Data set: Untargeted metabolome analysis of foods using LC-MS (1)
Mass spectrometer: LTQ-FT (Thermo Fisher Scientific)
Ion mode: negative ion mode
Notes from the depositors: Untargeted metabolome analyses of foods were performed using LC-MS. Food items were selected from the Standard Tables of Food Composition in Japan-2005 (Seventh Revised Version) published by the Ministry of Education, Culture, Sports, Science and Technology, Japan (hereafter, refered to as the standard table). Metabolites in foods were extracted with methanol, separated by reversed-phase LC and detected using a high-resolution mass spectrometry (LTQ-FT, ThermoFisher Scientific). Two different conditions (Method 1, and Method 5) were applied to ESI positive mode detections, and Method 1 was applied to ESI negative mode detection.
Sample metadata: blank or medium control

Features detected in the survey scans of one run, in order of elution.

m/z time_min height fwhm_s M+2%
371.226 74.84 2.4e3 45 -
285.189 74.84 2.3e3 49 -
552.436 74.84 2.0e3 62 -
424.954 74.84 1.6e3 30 -
550.078 74.84 9.4e2 220 -
789.207 74.94 2.1e3 18 -
502.225 74.94 1.1e3 84 -
339.200 74.94 9.4e2 80 -
361.223 74.94 8.6e2 27 -
358.250 74.94 7.3e2 52 -
219.846 74.99 1.4e3 114 -
690.516 74.99 7.9e2 21 -
613.812 75.04 2.5e3 18 -
394.595 75.04 1.3e3 21 -
424.948 75.04 1.2e3 25 -
1348.940 75.14 9.7e2 118 -
613.839 75.19 2.2e3 15 -
491.134 75.19 9.8e2 18 -
299.259 75.19 7.7e2 49 -
502.234 75.19 7.1e2 15 -
613.805 75.24 1.5e3 15 -
552.426 75.24 1.0e3 28 -
426.968 75.24 7.3e2 34 -
394.604 75.30 1.3e3 31 -
371.226 75.35 2.5e3 25 -
613.824 75.35 2.1e3 19 -
789.198 75.35 1.7e3 19 -
552.443 75.35 1.5e3 19 -
283.191 75.35 9.6e2 43 -
345.228 75.40 1.2e3 90 -
373.241 75.40 1.1e3 13 -
475.214 75.40 1.0e3 111 -
453.271 75.45 9.1e2 148 -
359.262 75.51 1.6e3 96 -
613.830 75.66 2.5e3 19 -
552.451 75.66 1.5e3 38 -
424.968 75.66 1.4e3 22 -
424.975 75.66 1.2e3 41 -
460.379 75.66 9.8e2 41 -
331.249 75.71 8.0e2 92 -
453.253 75.71 7.1e2 28 -
690.572 75.77 2.4e3 25 -
552.459 75.77 1.7e3 44 -
1381.097 75.77 1.4e3 31 -
394.621 75.77 1.3e3 25 -
299.259 75.77 7.9e2 22 -
1104.895 75.82 9.7e2 25 -
532.112 75.82 8.3e2 22 -
690.540 75.87 2.5e3 22 -
385.205 75.87 9.1e2 47 -
613.822 75.92 1.8e3 28 -
789.221 75.98 2.0e3 28 -
394.615 75.98 1.6e3 31 -
424.970 75.98 1.5e3 25 -
431.184 75.98 1.2e3 16 -
460.384 75.98 1.0e3 25 -
920.747 75.98 8.8e2 31 -
502.234 76.03 7.9e2 44 -
339.236 76.08 2.0e3 117 -
570.086 76.08 1.2e3 176 -
493.130 76.08 9.4e2 22 -
690.523 76.13 2.5e3 12 -
424.943 76.13 1.2e3 25 -
394.589 76.13 1.2e3 43 -
407.284 76.13 1.1e3 329 -
252.075 76.18 1.9e3 81 -
518.091 76.18 1.1e3 115 -
552.423 76.24 2.0e3 75 -
421.263 76.24 1.8e3 221 -
394.594 76.24 1.6e3 16 -
522.120 76.24 9.2e2 25 -
640.969 76.24 8.2e2 31 -
789.164 76.29 1.8e3 37 -
355.231 76.29 8.1e2 84 -
690.509 76.34 2.4e3 15 -
613.788 76.34 2.3e3 15 -
552.411 76.34 1.7e3 12 -
502.192 76.34 9.1e2 9 -
613.775 76.34 7.3e2 25 -
613.798 76.39 2.5e3 22 -
454.153 76.39 1.4e3 15 -
424.939 76.39 1.3e3 18 -
271.228 76.39 1.1e3 50 -
394.577 76.44 1.5e3 22 -
502.186 76.44 1.1e3 15 -
500.122 76.44 7.9e2 31 -
445.221 76.49 7.5e2 179 -
373.045 76.54 1.6e3 22 -
375.257 76.54 1.2e3 213 -
342.980 76.54 7.2e2 34 -
447.064 76.60 1.7e3 15 -
311.169 76.60 1.5e3 248 -
345.228 76.60 1.1e3 53 -
331.249 76.60 8.9e2 75 -
789.215 76.60 7.3e2 28 -
1104.840 76.65 1.1e3 34 -
219.845 76.70 1.1e3 140 -
433.012 76.70 8.2e2 15 -
789.181 76.75 2.1e3 34 -
394.599 76.75 1.2e3 40 -
